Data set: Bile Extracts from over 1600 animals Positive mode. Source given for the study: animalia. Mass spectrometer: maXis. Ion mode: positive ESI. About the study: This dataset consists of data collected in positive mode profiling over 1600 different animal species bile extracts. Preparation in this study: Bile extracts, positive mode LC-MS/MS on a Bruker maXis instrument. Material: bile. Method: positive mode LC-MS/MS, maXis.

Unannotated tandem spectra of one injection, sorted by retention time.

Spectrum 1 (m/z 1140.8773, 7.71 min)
146.981 11
184.073 9
226.954 5
599.449 6
599.507 13
600.501 5
723.466 19
723.509 13
724.501 7
749.484 5
750.495 7
780.557 5
782.219 5
782.322 5
782.372 6
782.418 6
782.455 10
782.563 100
783.377 6
783.566 39
784.573 9
808.568 11

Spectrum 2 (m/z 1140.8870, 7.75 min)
146.983 9
184.073 14
200.958 6
519.173 5
599.475 15
599.518 13
600.514 10
723.479 33
724.515 9
782.392 7
782.445 11
782.567 100
783.401 5
783.560 27
784.548 7
784.594 8
808.584 11
809.580 11

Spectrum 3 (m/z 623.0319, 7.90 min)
125.987 7
287.943 9
289.941 9
329.964 11
331.949 13
333.955 8
351.963 7
353.925 6
373.959 8
393.972 27
413.974 14
415.975 20
455.986 14
457.985 11
475.992 19
477.987 40
478.981 11
540.007 100
541.010 17
558.019 36
559.008 8
623.032 83

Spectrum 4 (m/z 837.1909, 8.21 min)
146.979 17
184.071 100
200.949 7
226.905 6
226.946 14
270.963 5
301.050 4
357.057 7
362.866 5
362.928 7
599.478 4
650.472 7
650.506 6
650.539 10
651.532 8
652.581 7
776.601 6
782.565 7
834.584 6
834.622 7
837.199 39

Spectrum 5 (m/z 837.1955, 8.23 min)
146.975 20
184.073 100
185.054 7
185.081 6
200.950 8
207.990 6
226.882 5
226.948 30
240.094 6
243.995 6
300.887 5
314.291 5
356.067 5
359.039 8
362.929 16
415.029 5
649.489 6
651.530 9
653.549 8
654.591 5
782.572 8
837.200 45

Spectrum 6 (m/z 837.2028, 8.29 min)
146.978 34
158.963 6
168.063 6
184.001 6
184.069 75
200.957 8
226.948 36
227.948 7
239.087 6
299.062 7
355.073 10
356.059 10
357.070 7
362.927 13
378.919 6
430.910 9
651.536 15
775.508 9
776.494 6
834.614 7
835.633 7
837.192 100

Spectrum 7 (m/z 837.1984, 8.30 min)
146.979 38
184.070 100
185.076 11
200.944 8
225.041 7
226.905 10
226.949 35
287.007 6
299.059 14
301.059 11
341.293 6
357.070 5
358.077 5
362.919 7
430.832 5
650.460 6
650.528 11
651.534 11
654.562 8
723.462 6
833.596 5
837.197 86

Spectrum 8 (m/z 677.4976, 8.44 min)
135.002 4
158.954 5
184.076 8
200.951 100
226.919 6
226.949 6
237.079 5
251.075 5
268.932 6
297.096 5
336.916 14
340.842 4
404.913 6
677.494 97

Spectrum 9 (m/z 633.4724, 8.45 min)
155.068 8
158.963 11
200.945 7
216.936 5
226.881 6
226.917 4
226.949 28
243.940 5
293.916 4
294.847 8
324.883 4
337.907 4
362.846 5
507.313 4
633.470 100

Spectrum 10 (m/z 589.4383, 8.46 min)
135.003 6
184.885 8
190.926 9
200.094 6
217.085 6
249.912 6
252.876 7
264.252 5
318.840 5
463.291 5
479.246 7
574.556 6
574.643 6
589.445 100

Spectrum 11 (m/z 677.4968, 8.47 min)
134.999 3
178.055 4
184.073 12
200.949 64
215.106 4
226.944 6
307.135 3
336.923 12
360.857 3
494.761 4
677.498 100

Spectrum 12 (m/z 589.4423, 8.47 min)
135.002 5
184.879 5
200.949 14
226.926 5
337.146 6
384.277 11
479.268 7
480.259 5
574.640 5
589.448 100

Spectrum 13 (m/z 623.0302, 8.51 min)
226.949 12
227.997 10
248.970 10
289.943 15
291.940 16
311.944 10
331.945 24
391.969 10
393.977 27
395.960 14
413.961 15
414.961 16
415.971 16
455.985 20
457.983 11
475.933 12
475.994 35
477.988 51
540.006 100
541.015 15
558.001 47
623.031 96

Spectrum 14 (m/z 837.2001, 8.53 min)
146.977 7
158.964 4
167.057 6
184.068 18
226.949 15
239.089 5
240.099 3
299.055 8
300.054 5
301.056 3
344.982 3
355.074 10
356.069 6
357.062 6
359.033 3
362.864 3
362.929 6
430.908 3
650.520 5
651.535 3
782.584 3
837.194 100

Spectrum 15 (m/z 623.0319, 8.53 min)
216.921 12
226.950 24
265.947 9
289.943 9
291.929 11
329.959 9
331.954 9
351.964 10
352.947 15
353.962 9
393.969 25
413.964 13
415.966 10
415.989 12
455.972 15
455.990 17
457.985 10
476.003 21
477.994 51
540.006 100
558.020 30
623.028 93

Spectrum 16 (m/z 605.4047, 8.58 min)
158.963 6
161.061 8
164.981 7
189.048 14
200.949 78
207.067 18
225.075 100
226.075 14
281.125 7
293.140 7
336.921 11
381.148 7
433.250 8
493.208 7
493.276 25
494.281 8
545.378 31
546.335 6
546.382 12
560.147 6
603.409 7
603.462 18

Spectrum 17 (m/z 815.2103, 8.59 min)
167.055 8
184.071 100
185.073 9
200.952 9
225.039 6
226.949 5
239.094 10
285.017 6
299.057 13
355.073 11
373.071 6

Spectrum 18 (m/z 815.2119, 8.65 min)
146.979 4
167.053 5
184.071 100
185.076 10
200.954 8
225.036 5
239.095 14
299.060 13
336.930 5
355.066 15
356.071 5
359.026 5

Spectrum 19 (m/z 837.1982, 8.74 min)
149.046 2
158.960 3
167.055 3
184.070 3
200.950 2
226.949 10
239.093 6
241.093 3
285.010 2
299.059 7
300.061 4
301.049 4
355.064 6
356.074 6
357.031 2
357.070 6
359.015 2
361.024 3
362.926 3
417.038 4
420.981 2
837.200 100

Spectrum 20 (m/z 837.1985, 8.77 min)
146.978 2
167.053 2
184.068 3
200.951 2
225.044 3
226.949 10
239.095 6
241.087 2
285.019 2
299.061 5
300.054 4
301.058 2
355.060 6
356.071 5
357.062 4
358.067 3
359.025 3
361.028 3
362.923 4
416.031 2
651.529 2
837.197 100

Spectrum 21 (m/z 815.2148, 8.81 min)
146.977 6
167.055 10
184.071 100
185.076 13
186.074 8
200.953 30
225.040 13
226.952 14
239.094 25
285.014 10
299.059 28
300.060 10
301.057 9
303.023 8
336.927 7
344.974 6
355.072 27
356.065 12
357.063 9
359.019 10
415.035 8
419.004 7

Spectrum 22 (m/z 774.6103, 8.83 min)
184.072 100
185.072 5
200.950 13
226.949 13

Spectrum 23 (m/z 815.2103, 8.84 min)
149.044 18
167.053 40
184.072 100
185.073 19
200.950 43
225.041 25
226.947 17
239.094 46
240.098 22
241.093 11
285.013 19
299.059 65
300.059 11
301.069 13
303.016 12
336.928 16
355.067 62
356.063 14
359.026 19
373.081 17
374.060 11
415.034 18

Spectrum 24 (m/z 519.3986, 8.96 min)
135.001 8
226.937 5
237.115 8
237.144 24
238.148 8
244.972 4
519.396 100

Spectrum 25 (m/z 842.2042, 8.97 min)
158.963 10
200.948 13
226.952 37
294.934 5
336.933 8
362.914 9
368.883 6
404.917 5
430.906 7
838.199 44
839.194 100
839.958 4
840.003 6
840.203 88
842.201 24

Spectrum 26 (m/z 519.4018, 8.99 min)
184.890 6
200.947 9
216.930 5
237.145 20
238.093 5
260.914 5
262.248 11
285.017 5
478.318 5
519.397 100

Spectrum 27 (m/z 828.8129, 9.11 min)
158.965 18
167.045 12
184.075 14
200.946 17
216.920 33
218.918 13
225.041 17
226.872 9
226.950 100
239.065 17
239.091 57
268.943 10
268.990 9
299.059 36
300.060 10
354.996 9
355.066 31
356.066 12
360.039 9
362.925 16
415.043 8
422.885 11

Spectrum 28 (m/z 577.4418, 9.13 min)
136.005 4
176.066 3
206.890 3
226.948 3
237.145 7
244.972 4
249.897 3
270.958 3
295.145 6
295.191 21
296.189 5
371.150 4
535.409 9
575.371 3
577.438 100

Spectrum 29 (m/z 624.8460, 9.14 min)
158.961 10
200.951 7
216.918 8
218.918 5
226.951 17
311.277 4
331.949 5
393.973 7
413.972 7
455.974 6
478.001 6
540.004 21
540.995 5
558.007 8
622.029 100
623.036 18

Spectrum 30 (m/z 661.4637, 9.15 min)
158.964 7
161.058 12
179.056 8
197.077 9
200.951 5
207.065 12
225.073 76
226.081 8
226.948 7
243.081 9
252.879 5
320.866 12
377.184 14
437.204 5
489.312 14
490.328 5
549.338 16
550.335 7
601.443 22
602.454 9
658.512 5
661.464 100

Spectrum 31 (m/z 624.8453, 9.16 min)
158.961 9
200.953 10
216.921 17
218.912 5
226.951 12
284.818 4
311.291 4
331.951 5
393.967 4
476.001 7
477.984 9
539.947 8
539.998 14
541.004 5
558.016 12
622.028 100
623.030 24

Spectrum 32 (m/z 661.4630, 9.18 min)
161.053 5
179.073 3
207.064 17
225.073 52
226.081 8
226.945 3
243.055 3
243.089 6
377.191 9
437.218 6
489.315 19
491.290 3
546.375 5
547.369 4
549.344 17
550.345 8
601.440 16
602.437 7
603.440 3
658.499 17
659.508 12
661.462 100

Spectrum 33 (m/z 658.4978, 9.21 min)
158.962 21
200.945 13
207.061 15
225.076 100
226.955 19
243.073 12
377.190 12
388.833 10
432.221 8
489.318 18
544.358 9
546.379 19
548.368 9
549.241 8
549.277 9
549.309 12
601.401 9
601.448 21
602.450 12
656.453 11
656.500 11
658.499 80

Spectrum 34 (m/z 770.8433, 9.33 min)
135.002 7
158.958 20
176.040 5
184.075 14
200.952 13
216.923 10
226.889 4
226.950 100
243.940 5
294.866 5
294.924 10
362.858 5
362.932 12
430.912 9
494.818 4

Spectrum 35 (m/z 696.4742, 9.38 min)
158.964 7
200.947 5
216.919 8
226.950 12
311.294 6
411.279 5
560.395 5
560.499 100
561.387 4
561.499 36
562.515 7
693.527 33
694.532 22

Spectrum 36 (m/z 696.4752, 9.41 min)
158.967 17
200.949 6
216.923 12
218.922 10
226.919 5
226.953 37
227.936 5
311.295 9
336.924 5
394.895 4
411.273 14
412.276 6
560.371 6
560.498 100
561.416 4
561.510 45
562.510 9
693.403 8
693.531 82
694.393 5
694.457 11
694.532 35

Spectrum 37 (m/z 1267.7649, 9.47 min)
856.895 4
1197.738 7
1199.462 4
1199.591 14
1199.773 100
1200.786 76
1201.784 37
1202.783 10

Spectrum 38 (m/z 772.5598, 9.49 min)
158.962 8
184.072 20
200.945 10
216.916 6
226.887 8
226.948 100
228.958 6
268.932 6
270.960 5
294.941 11
298.977 5
336.917 9
362.923 21
363.144 5
404.909 10
430.906 36
432.331 5
560.500 5

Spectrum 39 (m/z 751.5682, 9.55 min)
135.017 3
158.961 5
174.957 3
200.949 9
216.918 12
218.917 4
226.947 18
270.975 5
284.886 5
352.895 5
357.086 3
362.856 3
410.780 3
469.298 6
545.299 3
545.479 3
709.360 5
751.570 100

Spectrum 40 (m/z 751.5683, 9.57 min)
135.004 5
158.959 9
162.048 5
184.069 6
198.951 4
200.947 6
216.923 23
218.919 12
226.950 44
270.977 4
276.886 5
294.937 5
320.868 6
326.903 4
352.897 5
409.069 4
410.328 4
469.288 4
709.388 8
710.404 6
711.383 7
751.572 100

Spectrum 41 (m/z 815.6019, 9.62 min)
135.000 11
158.958 7
159.068 5
167.058 6
174.955 6
184.071 19
200.949 51
216.920 26
226.948 38
243.934 6
270.940 9
270.974 18
271.976 6
311.923 6
336.919 23
352.894 8
358.957 7
404.915 15
410.849 13
472.912 11
514.882 8
815.593 100

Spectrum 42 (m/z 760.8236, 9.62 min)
158.962 28
160.043 5
184.070 90
190.987 4
200.946 13
216.920 58
218.919 19
226.950 100
227.960 11
244.972 5
292.917 5
294.942 5
336.909 6
352.857 5
352.900 17
354.883 8
362.886 4
362.927 8
430.911 7
516.343 4
556.825 5
758.533 5

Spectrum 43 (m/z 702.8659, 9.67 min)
158.960 15
200.952 5
226.950 100
591.384 6

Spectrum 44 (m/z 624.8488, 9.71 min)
135.003 9
148.943 5
158.960 21
200.951 14
216.919 37
218.917 15
226.916 9
226.949 48
264.927 4
311.282 9
312.300 5
331.959 6
340.360 8
351.954 5
393.977 9
415.972 4
455.988 7
477.977 7
540.012 17
622.029 100
622.989 8
623.034 12

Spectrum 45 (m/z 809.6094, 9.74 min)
107.968 7
134.997 9
146.983 27
158.947 7
158.962 15
184.064 33
200.953 75
216.924 21
226.893 12
226.946 47
270.974 16
294.942 8
326.892 8
336.898 14
336.925 32
337.943 7
527.354 10
625.488 8
625.526 8
673.633 9
749.499 9
809.611 100

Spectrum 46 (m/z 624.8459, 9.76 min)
158.962 32
162.041 6
200.940 5
216.920 47
218.922 9
226.950 58
270.973 7
284.928 6
287.945 5
288.938 5
311.295 5
331.951 4
340.348 5
393.976 9
395.987 6
476.000 9
477.987 19
540.002 14
558.022 9
621.886 5
622.029 100
623.035 12

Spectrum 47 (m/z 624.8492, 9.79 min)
158.963 47
200.916 6
200.951 23
216.923 68
218.919 13
226.909 5
226.951 72
289.947 8
331.929 6
333.941 8
340.334 5
354.884 6
373.954 7
413.981 11
415.974 7
475.986 5
496.007 5
539.947 5
540.010 23
621.874 6
622.028 100
623.026 31

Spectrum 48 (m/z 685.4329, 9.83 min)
683.522 1
685.433 100

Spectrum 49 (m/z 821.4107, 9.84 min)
155.092 4
158.960 12
200.949 10
216.926 18
226.951 21
294.931 4
354.879 5
685.435 100
686.337 6
686.436 41
687.446 13

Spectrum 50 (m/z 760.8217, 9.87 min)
101.070 6
135.002 7
158.963 29
176.057 5
184.069 59
200.953 20
216.924 67
218.921 5
226.950 100
227.955 5
258.910 4
285.931 6
352.896 14
354.890 11
355.054 5
362.914 10
420.897 6
422.864 4
472.917 5
757.539 4

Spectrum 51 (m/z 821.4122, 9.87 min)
158.192 6
158.958 23
200.948 14
216.918 16
218.888 6
218.916 12
226.886 6
226.948 65
243.943 7
294.923 9
310.918 9
336.923 11
352.896 15
412.855 10
420.866 10
588.534 7
589.524 7
685.279 6
685.439 100
686.447 23
687.451 10
688.422 7

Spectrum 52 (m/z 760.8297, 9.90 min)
101.056 6
158.963 16
184.072 36
200.950 11
216.881 8
216.920 34
218.921 9
226.951 100
284.886 4
352.838 4
352.895 8
354.900 6
362.929 6
420.885 6
422.885 7
588.526 4

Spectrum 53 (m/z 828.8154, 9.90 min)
134.994 8
158.964 15
166.098 11
200.920 8
200.949 8
216.923 53
226.887 11
226.953 100
270.980 7
284.942 8
294.937 15
336.932 9
352.891 28
354.887 15
362.927 9
420.893 13
422.898 8
430.912 11
472.905 8
488.862 7
558.828 9
589.540 10

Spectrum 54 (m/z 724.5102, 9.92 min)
588.534 26
589.528 13
685.434 100
686.354 6
686.440 30
687.429 5

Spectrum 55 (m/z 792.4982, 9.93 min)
134.999 10
158.961 82
184.066 11
200.948 23
216.914 14
218.902 9
226.902 5
226.950 100
244.980 8
256.964 6
264.939 5
270.976 18
294.940 6
301.204 7
336.924 12
352.901 6
394.877 6
420.878 6
437.185 6
588.529 31
589.528 18
590.510 6

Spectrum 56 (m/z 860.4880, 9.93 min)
158.962 18
198.124 8
199.124 7
200.949 5
226.951 100
227.957 6
294.930 12
352.895 7
588.491 5
588.535 8
589.495 4

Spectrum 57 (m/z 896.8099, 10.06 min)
135.002 21
158.960 16
200.923 6
200.945 18
216.892 8
216.921 46
218.925 12
226.903 6
226.950 100
270.971 10
294.921 11
294.947 14
336.930 13
352.911 33
354.888 7
362.922 25
420.891 23
422.881 14
430.920 14
488.874 9
610.924 7
781.395 7

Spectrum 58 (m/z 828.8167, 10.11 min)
135.008 8
158.961 26
200.929 8
216.922 57
218.923 14
226.949 100
264.271 12
270.982 13
294.940 9
298.027 7
336.919 7
352.830 8
352.880 17
353.910 6
354.848 8
354.893 10
362.927 18
420.883 13
422.851 10
488.888 7
719.471 7
825.649 6

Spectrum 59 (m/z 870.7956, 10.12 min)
158.960 16
200.952 14
216.924 10
218.922 5
226.952 100
244.971 4
270.984 11
294.941 19
326.896 10
328.932 4
336.919 10
362.921 21
394.877 12
406.948 6
430.918 9
464.895 6
465.026 5
490.827 5

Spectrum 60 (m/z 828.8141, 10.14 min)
134.991 5
158.962 13
200.947 15
216.921 38
218.915 15
226.907 9
226.949 100
264.259 6
268.949 6
284.903 6
294.941 8
352.893 23
353.906 6
354.884 14
362.920 9
420.883 21
422.880 7
430.895 5
430.927 6
488.866 6
556.857 8
676.867 5

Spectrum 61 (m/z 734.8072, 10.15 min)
132.981 10
135.001 18
158.921 6
158.961 40
200.952 25
215.026 6
216.925 6
226.952 100
227.953 11
260.949 8
270.964 15
294.902 6
308.005 5
326.894 6
336.918 6
362.897 8
362.927 6
363.906 6
394.863 6
420.880 8
430.932 7
691.507 6

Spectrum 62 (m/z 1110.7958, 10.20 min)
135.003 9
158.959 21
177.086 6
200.956 11
216.927 7
226.952 100
244.958 6
270.978 9
294.939 27
301.002 6
302.834 6
362.886 19
362.931 38
401.944 7
430.910 73
431.928 10
498.846 9
498.906 32
566.885 22
634.864 14
634.901 11
702.869 11

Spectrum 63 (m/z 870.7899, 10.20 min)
120.989 5
135.000 10
158.961 25
200.946 14
216.918 7
226.916 7
226.952 100
258.927 5
270.979 20
294.919 8
294.941 6
312.985 5
326.894 7
336.931 12
362.898 6
362.930 11
394.886 12
404.887 4
430.902 14
472.906 4
